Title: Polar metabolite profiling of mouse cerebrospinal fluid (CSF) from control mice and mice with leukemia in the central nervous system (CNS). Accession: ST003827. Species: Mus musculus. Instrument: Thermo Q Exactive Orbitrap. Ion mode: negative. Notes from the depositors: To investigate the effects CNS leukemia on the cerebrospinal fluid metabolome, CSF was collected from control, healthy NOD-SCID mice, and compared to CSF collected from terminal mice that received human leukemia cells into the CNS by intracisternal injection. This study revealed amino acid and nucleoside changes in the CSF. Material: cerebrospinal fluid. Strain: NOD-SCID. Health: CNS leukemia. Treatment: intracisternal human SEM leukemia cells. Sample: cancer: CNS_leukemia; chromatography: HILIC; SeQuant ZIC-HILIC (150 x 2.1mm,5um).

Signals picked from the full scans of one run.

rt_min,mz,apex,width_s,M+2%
11.69,394.032,5.7e5,13,-
11.69,142.051,5.0e5,158,-
11.69,290.052,4.3e5,14,-
11.69,236.041,4.3e5,6,-
11.71,336.026,1.9e6,8,-
11.71,440.998,6.7e5,10,-
11.72,100.988,3.1e6,6,-
11.72,379.089,9.5e5,38,-
11.72,300.037,6.4e5,13,-
11.72,125.995,5.0e5,40,-
11.72,130.051,4.8e5,34,-
11.72,182.046,4.7e5,29,-
11.72,354.068,4.6e5,16,-
11.74,602.988,1.4e6,3,-
11.74,605.004,9.5e5,3,-
11.74,439.035,7.8e5,5,-
11.74,257.982,5.3e6,3,-
11.74,303.036,4.7e6,11,-
11.74,381.049,4.3e6,5,-
11.74,362.993,4.1e6,3,71
11.74,313.004,4.1e6,10,-
11.74,426.938,3.2e6,3,-
11.74,275.013,3.0e6,3,-
11.74,259.985,2.1e6,3,-
11.74,353.054,1.9e6,4,-
11.74,263.041,1.8e6,16,-
11.74,350.976,1.3e6,3,-
11.74,380.053,1.2e6,8,-
11.74,343.031,9.8e5,14,-
11.74,383.065,9.8e5,5,-
11.74,276.988,9.5e5,3,-
11.74,337.060,7.8e5,7,-
11.74,297.026,7.0e5,12,-
11.74,323.043,7.0e5,5,-
11.74,140.981,6.3e5,8,-
11.74,203.020,6.3e5,14,-
11.74,349.078,6.3e5,19,-
11.74,260.993,6.1e5,3,-
11.74,237.025,5.9e5,10,-
11.74,352.058,5.6e5,4,-
11.74,321.986,5.4e5,3,-
11.74,315.036,5.0e5,11,-
11.74,365.055,4.5e5,10,-
11.74,295.885,4.5e5,16,-
11.74,387.058,4.4e5,8,-
11.77,187.025,4.1e6,14,-
11.77,87.009,3.5e6,26,-
11.77,267.036,2.3e6,10,16
11.77,406.044,2.0e6,10,22
11.77,424.055,1.8e6,11,-
11.77,127.999,1.8e6,62,-
11.77,409.044,1.4e6,7,-
11.77,443.014,1.4e6,8,-
11.77,417.053,1.3e6,8,-
11.77,441.051,1.2e6,10,-
11.77,312.008,1.2e6,8,-
11.77,481.065,8.0e5,8,-
11.77,143.035,8.0e5,117,-
11.77,367.033,6.7e5,7,-
11.77,485.060,5.6e5,6,-
11.79,397.044,2.1e6,8,-
11.79,362.085,2.0e6,18,-
11.79,497.060,1.1e6,7,-
11.80,336.058,3.1e6,21,-
11.80,179.020,1.7e6,16,-
11.80,337.041,1.4e6,10,15
11.80,403.053,1.3e6,13,33
11.80,188.020,1.0e6,40,-
11.80,396.047,4.9e5,8,-
11.80,419.069,4.3e5,10,-
11.82,364.053,1.9e6,18,-
11.82,170.010,1.4e6,37,-
11.82,377.016,7.4e5,10,-
11.82,244.015,5.8e5,13,-
11.82,173.026,5.6e5,11,-
11.82,215.056,5.2e5,16,-
11.82,114.020,4.7e5,74,-
11.84,304.000,3.1e6,16,-
11.85,418.960,2.5e6,10,7
11.85,245.011,2.4e6,13,-
11.85,340.982,2.2e6,10,-
11.85,277.001,1.9e6,8,-
11.85,235.027,1.6e6,12,-
11.85,166.975,1.1e6,14,-
11.85,161.026,8.8e5,14,-
11.85,158.010,8.1e5,16,-
11.85,165.049,7.4e5,8,-
11.85,178.983,6.7e5,13,-
11.85,320.994,5.2e5,9,-
11.87,322.972,5.5e6,13,5
11.87,410.991,9.5e5,8,-
11.88,132.995,4.3e6,14,-
11.88,128.968,3.7e6,14,15
11.88,88.991,2.5e6,11,-
11.88,200.953,1.9e6,13,-
11.88,154.947,1.3e6,13,-
11.88,131.999,1.1e6,13,-
11.88,307.030,8.1e5,11,-
11.88,392.978,7.2e5,5,-
11.88,144.946,5.9e5,16,-
11.88,306.926,5.2e5,6,-
11.88,114.984,4.9e5,11,-
11.88,324.058,4.9e5,14,-
11.88,233.030,4.8e5,14,-
11.88,148.062,4.4e5,27,-
11.88,411.993,4.4e5,5,-
11.90,299.917,4.2e6,12,-
11.90,290.948,4.1e6,9,14
11.90,300.914,2.5e6,13,-
11.90,361.023,9.9e5,13,-
11.90,296.026,8.9e5,16,-
11.90,305.063,5.5e5,13,-
11.90,204.980,4.2e6,13,-
11.90,221.939,3.9e6,13,-
11.90,222.936,3.3e6,14,-
11.90,278.016,2.5e6,16,-
11.90,226.932,2.1e6,11,-
11.90,222.944,1.8e6,14,-
11.90,203.983,1.1e6,11,-
11.90,149.954,1.1e6,16,-
11.90,205.036,9.2e5,16,-
11.90,135.025,7.8e5,22,-
11.90,150.952,7.5e5,14,-
11.90,276.005,5.7e5,8,-
11.90,166.965,4.8e5,6,-
11.92,416.947,3.0e6,3,-
11.92,452.989,2.4e6,5,-
11.92,338.967,1.4e6,17,-
11.92,262.025,1.4e6,13,-
11.92,333.019,5.8e5,4,-
11.92,321.027,4.8e5,4,-
11.93,426.938,5.3e6,3,-
11.93,275.013,4.1e6,3,10
11.93,169.992,3.7e6,8,-
11.93,259.985,3.6e6,3,-
11.93,200.965,2.8e6,8,-
11.93,110.970,2.6e6,8,-
11.93,232.015,2.4e6,6,28
11.93,175.025,2.2e6,14,-
11.93,152.989,1.9e6,51,-
11.93,350.976,1.7e6,3,-
11.93,510.957,1.5e6,5,-
11.93,276.988,1.3e6,4,-
11.93,289.001,1.3e6,12,-
11.93,321.009,1.1e6,3,67
11.93,110.991,1.0e6,10,-
11.93,260.993,9.9e5,3,-
11.93,269.039,7.9e5,4,-
11.93,197.977,6.9e5,10,-
11.93,266.982,6.9e5,4,-
11.93,228.013,6.6e5,4,-
11.93,157.014,5.9e5,16,-
11.93,260.010,5.1e5,8,-
11.93,201.052,4.7e5,10,-
11.96,221.943,3.3e6,14,-
11.96,261.006,2.2e6,10,-
11.96,210.972,1.7e6,13,-
11.96,203.001,9.8e5,13,-
11.96,89.011,9.6e5,10,-
11.96,353.054,7.7e5,8,-
11.96,617.155,5.8e5,13,-
11.96,182.046,4.7e5,13,-
11.98,96.960,3.1e6,5,-
11.98,335.063,2.8e6,17,-
11.98,376.895,1.4e6,12,-
11.98,304.012,1.3e6,16,-
11.98,242.031,1.2e6,15,-
11.98,285.025,8.6e5,14,-
11.98,269.015,7.8e5,18,-
11.98,202.942,5.0e5,16,-
11.98,288.950,5.0e5,8,-
11.98,425.094,4.5e5,13,-
12.00,246.062,6.0e5,12,-
12.01,122.991,7.0e5,56,-
12.01,403.033,5.1e5,15,-
12.01,154.996,4.9e5,47,-
12.01,251.005,4.4e5,6,-
12.01,156.030,4.4e5,73,-
12.04,204.999,1.6e6,14,-
12.04,286.002,9.5e5,16,-
12.04,153.990,5.8e5,18,-
12.04,231.051,4.6e5,15,-
12.04,168.030,4.3e5,50,-
12.06,219.015,1.1e6,16,-
12.06,154.003,6.2e5,8,-
12.06,243.051,5.8e5,26,-
12.06,139.974,5.6e5,11,-
12.06,272.919,4.5e5,6,-
12.06,183.030,4.4e5,61,-
12.09,140.967,1.1e6,13,-
12.09,306.998,9.3e5,13,-
12.12,195.927,4.9e5,11,-
12.14,98.956,2.8e6,13,-
12.14,216.910,2.1e6,14,-
12.14,197.977,9.7e5,26,-
12.17,407.028,4.0e6,11,-
12.17,304.983,3.8e6,15,-
12.17,196.924,2.3e6,11,-
12.17,492.933,1.4e6,8,9
12.17,118.942,1.3e6,13,-
